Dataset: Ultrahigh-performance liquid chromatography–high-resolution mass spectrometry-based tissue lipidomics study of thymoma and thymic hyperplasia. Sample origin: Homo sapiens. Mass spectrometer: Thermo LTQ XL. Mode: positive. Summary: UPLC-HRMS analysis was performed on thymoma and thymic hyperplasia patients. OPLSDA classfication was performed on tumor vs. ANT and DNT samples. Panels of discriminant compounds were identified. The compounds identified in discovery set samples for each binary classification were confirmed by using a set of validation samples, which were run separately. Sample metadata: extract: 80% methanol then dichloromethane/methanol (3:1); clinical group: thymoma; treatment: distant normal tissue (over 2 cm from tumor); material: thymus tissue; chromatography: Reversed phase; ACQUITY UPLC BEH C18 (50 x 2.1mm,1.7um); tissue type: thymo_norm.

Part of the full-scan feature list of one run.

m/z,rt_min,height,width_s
632.392,2.39,1.3e4,14
504.357,2.39,8.5e3,9
772.612,2.41,4.2e4,8
221.060,2.41,1.1e4,48
702.210,2.43,1.1e4,8
218.060,2.43,4.0e3,15
250.956,2.45,4.3e4,51
195.122,2.45,2.2e4,92
662.584,2.45,1.0e4,10
730.241,2.45,5.3e3,8
196.740,2.45,5.3e3,16
906.255,2.45,4.2e3,70
157.133,2.45,3.4e3,33
361.243,2.45,3.3e3,72
112.075,2.47,7.6e3,43
158.117,2.47,4.1e3,60
728.586,2.50,3.9e4,9
136.061,2.50,1.0e4,77
123.091,2.50,6.1e3,43
378.999,2.50,3.2e3,46
117.138,2.52,6.6e4,19
123.055,2.52,4.8e4,21
324.216,2.52,3.8e4,43
273.493,2.52,3.7e3,16
145.169,2.54,7.5e4,26
113.107,2.54,4.0e4,90
139.122,2.54,1.1e4,52
410.372,2.56,6.0e3,8
455.429,2.56,4.8e3,9
115.122,2.58,3.8e4,48
104.070,2.58,3.7e4,106
684.560,2.60,3.6e4,8
116.106,2.60,1.1e4,91
126.054,2.62,1.3e4,91
384.934,2.62,5.9e3,46
144.981,2.64,4.9e3,48
150.112,2.66,9.5e3,43
187.126,2.66,5.0e3,95
131.117,2.66,4.2e3,30
146.173,2.66,4.0e3,48
410.317,2.68,6.2e4,9
121.122,2.68,5.3e4,21
125.107,2.68,2.9e4,90
100.111,2.68,2.4e4,90
445.366,2.68,2.1e4,10
196.154,2.68,7.4e3,42
194.117,2.68,6.9e3,49
130.122,2.68,3.4e3,21
144.101,2.69,1.8e4,92
267.982,2.69,1.1e4,51
283.299,2.69,9.1e3,9
113.070,2.69,7.7e3,49
544.454,2.69,5.3e3,48
184.073,2.69,4.7e3,51
161.070,2.69,3.6e3,6
171.149,2.71,4.6e4,109
640.533,2.71,3.5e4,9
241.252,2.71,8.7e3,9
265.007,2.71,8.0e3,44
240.268,2.73,2.3e4,9
429.404,2.75,3.4e4,37
516.424,2.75,1.3e4,10
212.149,2.75,9.7e3,65
774.561,2.77,1.0e4,10
479.491,2.77,3.9e3,10
464.371,2.77,3.4e3,18
596.507,2.83,2.6e4,8
772.545,2.87,4.0e3,13
475.355,2.87,3.6e3,8
583.412,2.88,3.4e3,11
675.640,2.90,2.6e4,9
338.329,2.90,1.7e4,10
677.653,2.90,3.6e3,6
675.541,2.90,3.4e3,9
501.426,2.90,3.3e3,15
484.495,2.92,8.2e3,19
196.739,2.92,7.6e3,5
487.479,2.92,6.1e3,6
128.070,2.92,5.8e3,10
484.507,2.92,5.5e3,8
488.392,2.92,5.2e3,22
966.047,2.92,3.8e3,5
752.630,2.92,3.5e3,9
406.328,2.92,3.5e3,7
484.524,2.92,3.2e3,12
735.653,2.93,6.4e4,7
1029.907,2.93,2.4e4,6
649.659,2.93,2.3e4,7
494.300,2.93,1.1e4,11
466.306,2.93,9.0e3,8
376.296,2.93,7.8e3,6
508.353,2.93,5.4e3,10
105.042,2.93,5.2e3,8
169.172,2.93,5.0e3,10
805.693,2.93,3.5e3,8
1034.992,2.93,3.5e3,6
777.698,2.95,3.2e4,7
422.292,2.95,1.3e4,12
676.646,2.95,1.2e4,10
168.921,2.95,1.0e4,10
763.646,2.95,9.7e3,8
528.418,2.95,8.8e3,14
273.493,2.95,7.8e3,18
198.631,2.95,7.2e3,10
925.621,2.95,6.9e3,8
759.625,2.95,6.7e3,8
497.313,2.95,6.1e3,14
446.374,2.95,5.9e3,14
676.595,2.95,5.5e3,8
794.519,2.95,5.1e3,14
454.309,2.95,5.0e3,14
486.371,2.95,4.6e3,10
1096.959,2.95,4.4e3,7
560.293,2.95,3.6e3,15
675.728,2.97,2.0e4,8
791.641,2.97,1.3e4,7
675.741,2.97,1.3e4,10
338.359,2.97,1.3e4,7
338.322,2.97,1.1e4,8
196.742,2.97,1.1e4,11
338.325,2.97,1.1e4,7
675.605,2.97,1.0e4,9
676.617,2.97,7.6e3,4
338.364,2.97,7.0e3,11
338.318,2.97,6.9e3,8
675.781,2.97,5.8e3,7
897.626,2.97,5.3e3,10
198.634,2.97,4.8e3,18
656.276,2.97,4.1e3,8
522.297,2.97,3.6e3,7
675.648,2.98,3.3e4,10
675.708,2.98,2.7e4,9
338.331,2.98,2.2e4,6
338.352,2.98,1.8e4,10
552.481,2.98,1.6e4,9
484.454,2.98,1.5e4,18
484.491,2.98,1.2e4,14
588.288,2.98,9.8e3,16
675.748,2.98,8.6e3,9
676.721,2.98,7.3e3,8
675.519,2.98,4.4e3,9
610.270,2.98,4.2e3,12
514.366,3.00,3.0e4,14
500.423,3.00,9.9e3,14
312.325,3.00,4.6e3,12
198.624,3.00,4.5e3,8
198.627,3.02,3.9e3,17
196.746,3.03,6.7e3,7
498.334,3.03,3.6e3,19
184.985,3.07,3.2e3,23
484.454,3.09,6.6e3,9
120.065,3.09,3.7e3,16
370.294,3.09,3.3e3,23
508.455,3.12,1.7e4,9
484.437,3.12,4.5e3,7
228.195,3.12,4.4e3,22
201.008,3.14,7.0e3,80
484.504,3.14,3.9e3,6
130.086,3.16,2.7e4,83
145.169,3.18,7.8e4,8
184.180,3.18,4.4e3,11
100.111,3.20,2.4e4,85
382.366,3.20,3.5e3,6
642.434,3.20,3.3e3,9
195.122,3.21,1.9e4,40
350.341,3.21,1.3e4,8
469.478,3.21,3.3e3,11
427.424,3.23,1.6e4,7
464.429,3.23,9.5e3,9
424.332,3.25,1.6e4,9
468.475,3.27,1.2e4,10
670.465,3.27,6.9e3,14
196.738,3.27,4.3e3,6
145.169,3.29,7.7e4,7
578.439,3.29,3.3e3,9
111.091,3.33,3.4e4,144
116.070,3.33,2.6e4,366
109.075,3.33,8.9e3,77
698.495,3.33,8.1e3,10
144.101,3.35,2.0e4,82
139.122,3.35,1.1e4,75
536.501,3.35,7.9e3,10
228.149,3.35,7.6e3,25
125.070,3.35,7.3e3,17
112.075,3.35,7.1e3,67
110.059,3.37,2.0e4,88
772.546,3.37,3.8e3,17
488.392,3.39,2.0e4,9
660.423,3.39,1.3e4,36
144.065,3.41,4.6e3,30
130.158,3.42,3.1e4,244
420.403,3.42,6.7e3,10
196.740,3.42,4.7e3,11
547.517,3.42,4.1e3,11
434.374,3.44,1.6e4,9
146.173,3.44,4.1e3,57
116.081,3.48,4.6e3,60
115.122,3.50,4.3e4,80
103.122,3.50,3.9e4,86
104.070,3.50,3.4e4,245
